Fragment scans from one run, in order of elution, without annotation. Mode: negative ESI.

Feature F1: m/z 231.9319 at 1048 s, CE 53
61.988|100;
67.009|29;
91.987|32;
91.992|57;
99.927|80;
118.143|30;
126.859|30

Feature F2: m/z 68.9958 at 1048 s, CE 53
53.880|85;
54.252|90;
59.453|100;
63.359|93

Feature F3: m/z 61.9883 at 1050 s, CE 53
61.988|100

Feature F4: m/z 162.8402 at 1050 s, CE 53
59.036|3;
61.988|10;
65.088|2;
70.963|2;
91.990|10;
91.995|3;
118.841|4;
162.840|100

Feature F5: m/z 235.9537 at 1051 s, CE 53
54.606|3;
60.432|4;
61.988|100;
87.238|4;
88.591|4;
91.992|6;
96.335|3;
100.441|4;
108.760|3;
117.071|3;
141.571|4;
191.726|4

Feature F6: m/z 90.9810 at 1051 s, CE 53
57.383|83;
61.864|89;
62.168|100;
74.086|81;
83.283|91

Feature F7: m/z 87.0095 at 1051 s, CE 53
56.879|47;
69.936|55;
77.454|51;
87.010|100

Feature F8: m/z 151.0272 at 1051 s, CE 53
55.992|26;
59.032|25;
91.993|46;
108.022|66;
151.028|100

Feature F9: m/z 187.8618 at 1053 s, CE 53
61.988|100;
81.954|2;
91.992|2;
141.869|59;
159.880|46;
187.863|7

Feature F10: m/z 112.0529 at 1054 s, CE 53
50.424|1;
56.556|2;
72.367|1;
76.148|1;
77.146|1;
91.993|3;
100.458|2;
109.277|2;
112.053|100

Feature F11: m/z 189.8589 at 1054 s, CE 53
61.988|100;
82.015|3;
91.990|3;
143.866|67;
161.877|44;
189.859|5

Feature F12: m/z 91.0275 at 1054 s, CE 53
50.814|78;
51.191|100;
56.343|75;
62.375|88

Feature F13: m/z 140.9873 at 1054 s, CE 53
74.545|78;
111.844|100;
132.351|96

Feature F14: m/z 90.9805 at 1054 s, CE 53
53.316|98;
60.789|100;
76.177|95;
84.954|93

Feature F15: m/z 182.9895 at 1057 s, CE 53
68.996|100;
112.987|25

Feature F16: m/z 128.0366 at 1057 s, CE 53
50.973|3;
82.030|4;
101.864|4;
128.037|100

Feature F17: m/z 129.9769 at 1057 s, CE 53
52.007|4;
56.930|3;
58.042|3;
61.988|100;
62.029|3;
88.041|7;
97.908|4;
111.107|4

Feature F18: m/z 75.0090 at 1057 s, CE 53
57.046|7;
75.009|100

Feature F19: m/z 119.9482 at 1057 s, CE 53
55.908|6;
61.988|100;
70.885|6;
71.948|8;
76.029|7;
91.992|9

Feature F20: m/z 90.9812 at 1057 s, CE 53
55.006|75;
56.924|76;
58.778|83;
64.634|82;
70.731|85;
71.501|100

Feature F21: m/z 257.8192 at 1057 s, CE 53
84.040|66;
103.055|62;
184.879|100;
212.924|66

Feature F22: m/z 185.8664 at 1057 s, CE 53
54.951|15;
61.988|100;
78.088|20;
91.992|22;
139.875|72;
156.023|23;
157.885|34

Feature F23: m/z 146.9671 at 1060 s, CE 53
61.988|100

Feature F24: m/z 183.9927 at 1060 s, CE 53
57.976|13;
58.077|7;
59.901|7;
66.910|8;
68.996|100;
69.999|51;
91.989|9;
91.994|10;
112.987|18;
113.990|24;
119.963|8

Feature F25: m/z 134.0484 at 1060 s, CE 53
65.015|12;
91.990|25;
92.026|20;
107.038|33;
134.049|100

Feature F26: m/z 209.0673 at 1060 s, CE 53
54.044|52;
58.892|62;
61.937|60;
61.988|58;
68.996|58;
91.992|100;
157.822|60;
162.004|61;
172.936|67

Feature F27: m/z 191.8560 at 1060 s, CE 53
61.988|100;
91.991|13;
144.145|11;
145.863|51;
163.874|27;
163.952|13

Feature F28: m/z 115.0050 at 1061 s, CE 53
55.489|53;
58.183|61;
72.780|54;
75.535|49;
78.206|62;
81.017|55;
91.991|100

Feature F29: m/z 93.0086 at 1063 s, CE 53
71.959|100

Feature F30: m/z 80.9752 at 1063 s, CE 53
56.926|97;
77.336|100

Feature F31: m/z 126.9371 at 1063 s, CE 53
56.199|8;
57.272|7;
78.030|8;
82.347|8;
82.947|100;
87.644|8;
87.845|9;
100.459|9

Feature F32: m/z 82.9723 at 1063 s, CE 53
63.127|91;
77.402|100

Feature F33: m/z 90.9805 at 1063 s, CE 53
62.264|96;
62.978|78;
68.194|95;
71.979|100;
76.486|91

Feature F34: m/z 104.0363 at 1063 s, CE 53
68.618|33;
71.674|38;
72.010|34;
74.025|100;
91.991|35

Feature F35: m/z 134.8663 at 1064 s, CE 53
65.015|43;
66.010|12;
89.025|24;
89.881|7;
91.990|11;
92.026|100;
134.867|80

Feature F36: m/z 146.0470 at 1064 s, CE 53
51.606|34;
51.852|28;
54.421|29;
59.842|31;
61.988|100;
74.245|38;
105.819|35;
108.464|34;
116.770|35

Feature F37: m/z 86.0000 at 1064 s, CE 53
52.692|21;
53.180|19;
53.251|19;
53.391|23;
53.559|18;
64.083|23;
67.955|25;
75.154|31;
78.538|21;
86.000|100

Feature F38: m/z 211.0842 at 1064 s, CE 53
81.046|100;
91.990|67;
121.856|44;
166.798|44

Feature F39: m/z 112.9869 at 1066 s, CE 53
68.996|100;
112.987|3

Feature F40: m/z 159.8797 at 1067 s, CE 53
61.988|100;
79.870|14;
84.008|17;
91.990|21;
141.870|54;
159.880|29

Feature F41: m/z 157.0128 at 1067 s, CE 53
59.911|34;
60.218|32;
70.526|39;
84.524|42;
89.025|100;
112.197|38;
128.867|36

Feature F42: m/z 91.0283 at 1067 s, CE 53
84.361|94;
88.453|100

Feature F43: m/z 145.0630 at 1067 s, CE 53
52.880|60;
57.909|65;
75.153|67;
145.064|100

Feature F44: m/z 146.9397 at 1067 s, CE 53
61.988|100

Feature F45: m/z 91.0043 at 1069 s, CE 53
53.707|81;
57.882|78;
65.815|77;
70.231|81;
80.575|100

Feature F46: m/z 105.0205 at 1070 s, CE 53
53.093|9;
54.112|10;
59.014|100;
62.106|12;
73.940|11;
92.812|13;
105.021|15

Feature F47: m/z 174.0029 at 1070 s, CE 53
59.905|7;
60.071|6;
61.988|100;
91.992|14

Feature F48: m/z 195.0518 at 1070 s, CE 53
50.526|66;
54.190|72;
54.279|76;
75.009|98;
86.699|94;
106.908|91;
116.265|100;
123.507|90;
146.947|86

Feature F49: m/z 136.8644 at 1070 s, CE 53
52.312|24;
52.849|27;
57.601|32;
91.991|37;
93.035|63;
98.438|29;
102.825|33;
127.437|30;
128.523|27;
136.864|100

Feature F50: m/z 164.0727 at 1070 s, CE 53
86.723|37;
91.992|100;
117.136|43;
154.336|39

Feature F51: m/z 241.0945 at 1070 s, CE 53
101.136|38;
110.074|100;
150.917|58;
217.039|43

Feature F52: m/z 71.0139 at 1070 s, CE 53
53.003|11;
71.014|100

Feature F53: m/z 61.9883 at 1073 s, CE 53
61.988|100

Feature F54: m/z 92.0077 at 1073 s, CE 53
55.827|79;
57.044|72;
88.522|100

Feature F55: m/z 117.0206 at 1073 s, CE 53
73.030|100;
78.908|5;
81.974|5;
91.991|8;
99.010|9;
117.021|22

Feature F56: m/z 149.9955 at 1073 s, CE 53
56.022|43;
91.992|87;
106.006|66;
149.996|100

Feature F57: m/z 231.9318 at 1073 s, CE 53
61.988|97;
62.920|30;
99.927|100;
102.062|35;
107.914|47;
139.177|34

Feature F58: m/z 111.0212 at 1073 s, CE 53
56.282|20;
68.029|21;
73.852|22;
76.235|19;
78.960|55;
99.471|19;
111.022|100

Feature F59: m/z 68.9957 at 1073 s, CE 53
54.322|99;
57.286|100

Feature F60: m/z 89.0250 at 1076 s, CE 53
59.894|1;
71.014|2;
87.009|2;
89.025|100

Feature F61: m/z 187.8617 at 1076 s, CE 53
61.988|100;
141.869|56;
159.880|36;
187.863|5

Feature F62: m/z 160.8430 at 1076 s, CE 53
56.996|3;
72.052|3;
79.893|4;
91.992|5;
160.844|100

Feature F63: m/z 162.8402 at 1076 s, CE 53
61.988|11;
88.105|3;
91.990|7;
162.840|100

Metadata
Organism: Mus musculus
Mass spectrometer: Thermo Q Exactive Orbitrap
Treatment: vehicle (saline)
Material: duodenum intestinal content
Time: 4 h after injection
Run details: treatment group: Vehicle; sample source: Intestinal content; chromatography: HILIC; Merck SeQuant ZIC-HILIC (150 x 2.1 mm, 5 µm)
Dataset: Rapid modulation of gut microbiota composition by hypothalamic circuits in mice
